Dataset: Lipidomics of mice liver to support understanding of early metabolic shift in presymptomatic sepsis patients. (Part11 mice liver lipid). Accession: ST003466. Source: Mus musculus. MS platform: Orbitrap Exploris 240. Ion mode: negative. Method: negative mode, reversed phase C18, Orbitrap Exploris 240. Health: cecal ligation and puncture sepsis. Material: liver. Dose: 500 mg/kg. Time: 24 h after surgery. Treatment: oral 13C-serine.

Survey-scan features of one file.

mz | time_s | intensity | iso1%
297.047 | 836 | 6.2e6 | -
1264.297 | 836 | 4.5e6 | 114
224.027 | 836 | 4.4e6 | 8
225.025 | 836 | 2.9e6 | -
1315.295 | 836 | 2.8e6 | 118
240.059 | 836 | 2.7e6 | 12
387.097 | 836 | 2.6e6 | 29
241.056 | 836 | 2.2e6 | -
203.087 | 836 | 2.1e6 | -
1097.201 | 836 | 1.6e6 | -
1273.305 | 836 | 1.5e6 | 85
298.047 | 836 | 1.4e6 | -
951.233 | 836 | 1.3e6 | 81
1115.212 | 837 | 1.5e7 | 106
567.088 | 837 | 4.2e6 | 45
845.675 | 837 | 2.4e6 | 56
1098.201 | 837 | 2.0e6 | 84
1203.173 | 837 | 1.2e6 | 102
1159.167 | 838 | 2.2e6 | -
1183.268 | 839 | 1.3e6 | 100
1157.168 | 841 | 2.0e6 | 112
1055.245 | 842 | 7.0e6 | 98
1085.128 | 842 | 2.9e6 | 100
461.116 | 842 | 1.9e6 | 43
1160.167 | 842 | 1.7e6 | 51
1093.221 | 842 | 2.3e6 | 71
1169.237 | 842 | 1.8e6 | 98
1091.222 | 842 | 1.8e6 | 88
678.604 | 846 | 1.4e6 | 55
1025.162 | 847 | 5.1e6 | 100
1088.127 | 849 | 1.4e6 | 66
1086.129 | 850 | 2.2e6 | -
1205.261 | 850 | 2.1e6 | 109
743.139 | 852 | 1.9e6 | 68
1321.329 | 852 | 6.3e7 | 126
223.028 | 852 | 2.4e7 | -
239.060 | 852 | 1.4e7 | -
313.078 | 852 | 1.2e7 | 23
1313.299 | 852 | 8.9e6 | 86
1311.299 | 852 | 5.5e6 | 118
297.047 | 852 | 4.1e6 | -
1338.318 | 852 | 3.5e6 | 115
202.079 | 852 | 3.4e6 | 14
224.027 | 852 | 2.9e6 | 13
225.025 | 852 | 2.5e6 | -
387.097 | 852 | 2.1e6 | 30
1389.314 | 852 | 2.0e6 | 135
240.059 | 852 | 1.7e6 | 11
1391.299 | 853 | 4.8e6 | 98
241.056 | 853 | 1.4e6 | -
859.690 | 853 | 3.2e6 | 54
1257.287 | 858 | 1.5e6 | 106
692.619 | 862 | 1.9e7 | 55
682.591 | 862 | 6.8e6 | 64
709.610 | 862 | 3.5e6 | 59
760.607 | 863 | 2.5e6 | 56
705.597 | 863 | 1.5e6 | 54
666.604 | 864 | 5.1e6 | 53
656.575 | 864 | 1.9e6 | 51
1308.186 | 866 | 1.4e6 | 106
239.060 | 867 | 1.1e7 | -
225.025 | 867 | 2.2e6 | -
1217.134 | 867 | 1.7e6 | -
1463.331 | 867 | 1.3e6 | -
1395.348 | 867 | 4.1e7 | 133
223.028 | 867 | 2.1e7 | -
313.078 | 867 | 5.7e6 | 23
1386.319 | 867 | 5.3e6 | 134
1385.319 | 867 | 3.5e6 | -
1465.320 | 867 | 3.2e6 | 104
1412.335 | 867 | 2.7e6 | 113
224.027 | 867 | 2.6e6 | 9
297.047 | 867 | 2.3e6 | -
1218.135 | 867 | 2.2e6 | 98
202.079 | 867 | 2.1e6 | 9
1464.333 | 867 | 2.0e6 | -
1247.218 | 874 | 2.2e6 | 124
1157.168 | 874 | 2.1e6 | 107
680.619 | 880 | 1.5e6 | 53
1469.367 | 880 | 2.4e7 | 136
223.028 | 880 | 1.4e7 | -
239.060 | 880 | 6.2e6 | -
1461.337 | 880 | 5.0e6 | 85
313.078 | 880 | 4.1e6 | 18
1459.337 | 880 | 2.5e6 | 134
224.027 | 880 | 1.8e6 | 11
297.047 | 880 | 1.7e6 | -
202.079 | 880 | 1.6e6 | 12
225.025 | 880 | 1.5e6 | -
1486.353 | 880 | 1.4e6 | 130
1217.134 | 881 | 1.2e6 | 114
1187.251 | 889 | 1.3e6 | 111
1157.168 | 891 | 2.2e6 | 105
223.028 | 893 | 7.7e6 | -
239.060 | 893 | 2.0e6 | -
313.078 | 893 | 1.8e6 | 20
694.635 | 893 | 2.5e6 | 55
223.028 | 904 | 4.7e6 | -
239.060 | 904 | 1.4e6 | -
1447.965 | 913 | 2.1e6 | 91
223.028 | 915 | 3.1e6 | -
223.028 | 925 | 1.9e6 | -
588.897 | 1260 | 2.2e6 | 12
202.079 | 1260 | 1.3e6 | 10
248.960 | 1261 | 3.0e6 | 6
316.948 | 1261 | 2.9e6 | 6
452.922 | 1261 | 2.3e6 | 7
520.910 | 1261 | 2.2e6 | 11
384.935 | 1261 | 2.1e6 | 8
656.885 | 1261 | 1.5e6 | 12
362.941 | 1261 | 1.4e6 | 20
249.978 | 1273 | 3.2e6 | -
235.926 | 1273 | 2.8e6 | 5
239.949 | 1273 | 1.8e6 | -
225.897 | 1273 | 1.7e6 | -
235.926 | 1297 | 1.3e6 | -
